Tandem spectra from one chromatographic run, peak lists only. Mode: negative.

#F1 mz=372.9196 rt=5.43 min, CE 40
strong (>30%): 59.014 302.273 302.314
medium (5-30%): 194.966 80.969 235.972 225.856 94.104 53.923

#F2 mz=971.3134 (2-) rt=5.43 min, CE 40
strong (>30%): 971.312
medium (5-30%): 417.309 477.893 339.960 181.223

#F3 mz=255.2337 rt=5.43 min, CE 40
strong (>30%): 255.234
weak (<5%): 251.064

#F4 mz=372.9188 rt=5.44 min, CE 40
strong (>30%): 59.014
medium (5-30%): 233.796 236.973 280.258 57.976 166.880

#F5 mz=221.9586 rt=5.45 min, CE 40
strong (>30%): 59.014 177.968
medium (5-30%): 90.050 172.961

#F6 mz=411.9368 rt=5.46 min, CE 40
strong (>30%): 59.014 235.974
medium (5-30%): 234.978 99.926 238.806 133.094 230.195 96.893 78.987

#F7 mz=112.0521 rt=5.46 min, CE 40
strong (>30%): 112.052
weak (<5%): 104.130 95.660 105.709 51.645 94.377

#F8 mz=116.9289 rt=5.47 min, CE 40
strong (>30%): 116.929 99.926
weak (<5%): 100.926

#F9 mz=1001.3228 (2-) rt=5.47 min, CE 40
strong (>30%): 971.802 971.313 875.507 490.036 248.507

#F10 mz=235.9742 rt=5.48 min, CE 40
strong (>30%): 59.014
medium (5-30%): 191.985
weak (<5%): 235.974

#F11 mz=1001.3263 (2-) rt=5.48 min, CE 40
strong (>30%): 971.802 971.318 1459.568 1749.404 937.669 376.391 158.671 137.634

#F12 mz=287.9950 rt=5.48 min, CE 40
strong (>30%): 59.014
medium (5-30%): 173.171 258.230 188.841 68.881

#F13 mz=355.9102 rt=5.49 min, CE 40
strong (>30%): 59.014 176.046 127.739 259.501

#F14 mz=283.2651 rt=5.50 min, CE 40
strong (>30%): 283.265
weak (<5%): 283.340 283.171

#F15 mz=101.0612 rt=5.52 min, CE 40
strong (>30%): 101.061
weak (<5%): 57.035

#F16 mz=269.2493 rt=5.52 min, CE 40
strong (>30%): 269.250
medium (5-30%): 237.099

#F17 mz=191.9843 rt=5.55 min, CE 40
strong (>30%): 59.014
medium (5-30%): 107.927

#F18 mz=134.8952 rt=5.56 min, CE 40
strong (>30%): 134.895
weak (<5%): 99.926 60.947

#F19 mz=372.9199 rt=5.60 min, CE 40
strong (>30%): 59.014 236.974
medium (5-30%): 302.283 329.685 140.978

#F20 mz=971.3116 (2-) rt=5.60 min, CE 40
strong (>30%): 971.308 1122.360
medium (5-30%): 1033.009 145.509 1918.224 804.604 135.653

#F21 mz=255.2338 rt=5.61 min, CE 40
strong (>30%): 255.234
weak (<5%): 191.791

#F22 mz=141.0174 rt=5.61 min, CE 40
strong (>30%): 59.014
medium (5-30%): 96.057 87.777 53.298

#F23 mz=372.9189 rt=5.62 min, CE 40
strong (>30%): 59.014
medium (5-30%): 144.892 129.923 267.988 242.864 180.138 53.023 247.915 230.857

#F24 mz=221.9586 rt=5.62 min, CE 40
strong (>30%): 59.014 177.968
medium (5-30%): 177.905 93.340 157.281 139.506

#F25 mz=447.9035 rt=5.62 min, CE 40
strong (>30%): 174.866 363.883 80.973 426.345 87.120 270.020 313.274 50.916

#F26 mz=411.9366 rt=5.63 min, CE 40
strong (>30%): 59.014 235.974
medium (5-30%): 234.977 235.900 196.878 241.098 99.926

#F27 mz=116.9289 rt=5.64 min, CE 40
strong (>30%): 116.929 99.926
weak (<5%): 100.926

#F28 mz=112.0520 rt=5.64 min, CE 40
strong (>30%): 112.052
weak (<5%): 57.591 78.450 71.702

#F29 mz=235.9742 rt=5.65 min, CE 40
strong (>30%): 59.014
medium (5-30%): 191.985 235.974

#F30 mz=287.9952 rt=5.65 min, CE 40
strong (>30%): 59.014
medium (5-30%): 104.529 204.539 263.302 93.131

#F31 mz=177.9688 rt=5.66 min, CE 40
strong (>30%): 59.014
weak (<5%): 90.924 91.932

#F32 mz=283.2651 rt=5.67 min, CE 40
strong (>30%): 283.265
weak (<5%): 283.192 283.355 283.343 283.157

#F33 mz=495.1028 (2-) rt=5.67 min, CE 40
strong (>30%): 748.390 920.442 682.181 78.960 526.596 156.827 113.277 258.587 91.334 87.812

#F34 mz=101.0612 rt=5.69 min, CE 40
strong (>30%): 99.926 101.061 100.926
medium (5-30%): 100.934

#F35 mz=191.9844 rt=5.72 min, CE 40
strong (>30%): 59.014
medium (5-30%): 107.927

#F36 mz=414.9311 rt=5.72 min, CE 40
strong (>30%): 59.014 73.074 149.139 77.994

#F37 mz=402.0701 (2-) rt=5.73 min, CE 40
strong (>30%): 74.007 78.960 74.583 61.915 211.654 97.967 175.309 108.989 64.952 106.715

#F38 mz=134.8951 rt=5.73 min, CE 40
strong (>30%): 134.895
medium (5-30%): 99.926

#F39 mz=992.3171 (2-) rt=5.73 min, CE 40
strong (>30%): 962.315 962.814 971.303
medium (5-30%): 971.799 356.356 648.183 544.522 868.701 211.930 158.104

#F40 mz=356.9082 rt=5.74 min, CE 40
strong (>30%): 105.938 59.014 162.090 77.078

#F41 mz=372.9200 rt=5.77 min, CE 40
strong (>30%): 59.014
medium (5-30%): 165.898 174.934 275.710

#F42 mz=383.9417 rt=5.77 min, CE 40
strong (>30%): 59.014 235.974 80.173 94.492 102.152 60.488 88.789

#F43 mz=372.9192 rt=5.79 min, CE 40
strong (>30%): 59.014
medium (5-30%): 341.528 79.722 101.148

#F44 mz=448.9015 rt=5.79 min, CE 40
strong (>30%): 302.301 333.585 79.734 52.450 83.134

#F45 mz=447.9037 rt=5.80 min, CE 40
strong (>30%): 324.876 350.417 271.992 206.909 165.854

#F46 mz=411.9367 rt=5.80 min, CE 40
strong (>30%): 59.014 235.975
medium (5-30%): 99.926 61.972

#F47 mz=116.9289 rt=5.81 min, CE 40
strong (>30%): 116.929 99.926
weak (<5%): 100.926

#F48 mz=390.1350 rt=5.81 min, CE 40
strong (>30%): 306.077 143.047 202.997 219.901 142.070 73.079 268.846 244.871 211.793

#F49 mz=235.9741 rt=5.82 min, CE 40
strong (>30%): 59.014
medium (5-30%): 191.985
weak (<5%): 235.974 208.951

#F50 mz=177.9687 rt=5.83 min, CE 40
strong (>30%): 59.014
weak (<5%): 90.924 91.932

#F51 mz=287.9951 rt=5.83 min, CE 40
strong (>30%): 59.014
medium (5-30%): 83.267 71.747 65.503 157.846 87.574 266.692 135.425 83.273 129.912

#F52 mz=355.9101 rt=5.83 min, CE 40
strong (>30%): 314.049 302.318 59.014 273.139 77.088

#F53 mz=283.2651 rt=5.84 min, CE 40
strong (>30%): 283.265
weak (<5%): 283.189

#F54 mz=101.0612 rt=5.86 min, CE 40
strong (>30%): 101.061
weak (<5%): 81.000

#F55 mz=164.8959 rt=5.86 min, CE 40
strong (>30%): 164.896
medium (5-30%): 114.179 66.945 108.046

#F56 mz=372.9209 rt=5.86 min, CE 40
strong (>30%): 59.014
medium (5-30%): 238.968 236.972 108.039 115.922

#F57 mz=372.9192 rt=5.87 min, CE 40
strong (>30%): 59.014 302.297
medium (5-30%): 70.009 162.119 121.968

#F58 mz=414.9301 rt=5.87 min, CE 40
strong (>30%): 105.976 202.137 59.014 294.025 401.468 63.060 116.095

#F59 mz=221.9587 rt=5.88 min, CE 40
strong (>30%): 59.014 177.968
medium (5-30%): 67.252 56.871

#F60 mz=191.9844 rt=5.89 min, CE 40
strong (>30%): 59.014
weak (<5%): 107.927

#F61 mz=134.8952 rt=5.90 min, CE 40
strong (>30%): 134.895
medium (5-30%): 99.926
weak (<5%): 59.075 80.977

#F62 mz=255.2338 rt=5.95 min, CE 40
strong (>30%): 255.234
weak (<5%): 189.163

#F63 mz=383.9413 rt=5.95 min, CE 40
strong (>30%): 59.014
medium (5-30%): 302.276 80.352 86.212 302.455 81.621

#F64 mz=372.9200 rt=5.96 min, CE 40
strong (>30%): 59.014 302.299
medium (5-30%): 236.973 193.962 86.030 220.252 53.931

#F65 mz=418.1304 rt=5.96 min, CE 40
strong (>30%): 240.239 100.216 143.047 108.662 52.902

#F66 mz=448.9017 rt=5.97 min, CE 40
strong (>30%): 302.284 421.046 172.963 406.892 141.065 325.341 307.672 149.964 223.198 169.874

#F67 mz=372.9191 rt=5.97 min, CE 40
strong (>30%): 59.014 236.974
medium (5-30%): 52.940 89.017 115.922 120.885 174.934

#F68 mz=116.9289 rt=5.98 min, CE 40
strong (>30%): 116.929 99.926
weak (<5%): 100.926

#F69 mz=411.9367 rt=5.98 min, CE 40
strong (>30%): 59.014 235.974
medium (5-30%): 234.976 260.109

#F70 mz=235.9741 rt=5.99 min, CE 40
strong (>30%): 59.014
medium (5-30%): 191.985
weak (<5%): 235.974

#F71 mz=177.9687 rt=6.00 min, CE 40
strong (>30%): 59.014
weak (<5%): 151.953

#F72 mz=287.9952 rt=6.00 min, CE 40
strong (>30%): 59.014
medium (5-30%): 138.525 92.573 98.663 168.677 103.050 61.365 132.534

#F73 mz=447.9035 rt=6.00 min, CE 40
strong (>30%): 405.486 54.323 133.837 57.655

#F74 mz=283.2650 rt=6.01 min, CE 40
strong (>30%): 283.265
weak (<5%): 70.815

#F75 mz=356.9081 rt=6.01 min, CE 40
strong (>30%): 59.014 172.967 114.184 185.132 63.608 63.447 103.490 231.480

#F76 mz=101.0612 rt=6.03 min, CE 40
strong (>30%): 101.061
weak (<5%): 50.906

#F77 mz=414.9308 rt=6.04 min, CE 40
strong (>30%): 129.873 101.138 59.014 73.073 183.878

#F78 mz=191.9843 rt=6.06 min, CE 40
strong (>30%): 59.014
weak (<5%): 107.927

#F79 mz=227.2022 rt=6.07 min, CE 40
strong (>30%): 227.202

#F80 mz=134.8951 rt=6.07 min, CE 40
strong (>30%): 134.895
weak (<5%): 99.926 117.919

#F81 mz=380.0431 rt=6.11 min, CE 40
strong (>30%): 320.021 240.827 291.849 215.003

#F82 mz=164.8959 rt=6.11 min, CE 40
strong (>30%): 164.896
medium (5-30%): 120.923 118.925 144.925

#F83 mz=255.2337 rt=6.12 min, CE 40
strong (>30%): 255.234
weak (<5%): 248.186

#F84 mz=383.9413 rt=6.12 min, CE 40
strong (>30%): 59.014 235.975
medium (5-30%): 207.980 275.911 51.051

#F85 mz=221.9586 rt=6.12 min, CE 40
strong (>30%): 59.014 177.969
medium (5-30%): 106.933 141.059

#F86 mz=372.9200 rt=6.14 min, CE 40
strong (>30%): 59.014
medium (5-30%): 152.317 73.072 130.415 175.286 92.338

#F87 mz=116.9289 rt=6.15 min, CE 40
strong (>30%): 116.929 99.926
weak (<5%): 100.926

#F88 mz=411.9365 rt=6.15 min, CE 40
strong (>30%): 59.014 235.974
medium (5-30%): 302.294 234.975 125.867

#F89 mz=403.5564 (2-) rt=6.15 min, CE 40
strong (>30%): 78.959 134.048
medium (5-30%): 294.800 155.673 366.086 200.684 88.141 109.911

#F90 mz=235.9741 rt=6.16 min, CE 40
strong (>30%): 59.014
medium (5-30%): 191.984
weak (<5%): 235.974

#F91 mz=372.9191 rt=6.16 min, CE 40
strong (>30%): 59.014
medium (5-30%): 236.972 241.816 168.872 267.295

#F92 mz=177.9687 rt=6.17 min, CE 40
strong (>30%): 59.014
medium (5-30%): 90.924

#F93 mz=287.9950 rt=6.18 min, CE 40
strong (>30%): 59.014
medium (5-30%): 123.043 113.089 88.877

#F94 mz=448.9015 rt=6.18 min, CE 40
strong (>30%): 62.609 101.613 103.623 51.743

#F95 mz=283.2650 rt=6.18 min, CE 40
strong (>30%): 283.265
weak (<5%): 283.191

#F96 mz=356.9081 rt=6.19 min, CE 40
strong (>30%): 302.298 114.182 94.227 230.895 150.507 106.296 62.886 90.678 61.709

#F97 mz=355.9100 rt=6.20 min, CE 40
strong (>30%): 82.370 143.992 162.981 129.032 59.781 59.698

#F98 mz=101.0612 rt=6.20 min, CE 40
strong (>30%): 101.061
weak (<5%): 57.035

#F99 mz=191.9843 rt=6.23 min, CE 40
strong (>30%): 59.014
medium (5-30%): 107.927

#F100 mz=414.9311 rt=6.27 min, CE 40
strong (>30%): 59.014 169.117 130.149 161.128

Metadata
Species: Mus musculus
Instrument: Thermo Q Exactive HF hybrid Orbitrap
Preparation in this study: Cortex ground in liquid nitrogen, extracted with 80% methanol, diluted to 53% methanol, centrifuged. Reversed-phase UHPLC (Hypersil GOLD aQ) on Q Exactive HF, positive and negative modes; Compound Discoverer 3.1.
Genotype: FMR1 knockout
Material: anterior cingulate cortex
Sample: treatment: KO; chromatography: Reversed phase; Thermo Hypersil GOLD aQ (100 x 2.1mm,1.9um); sample source: Anterior Cingulate Cortex
Title: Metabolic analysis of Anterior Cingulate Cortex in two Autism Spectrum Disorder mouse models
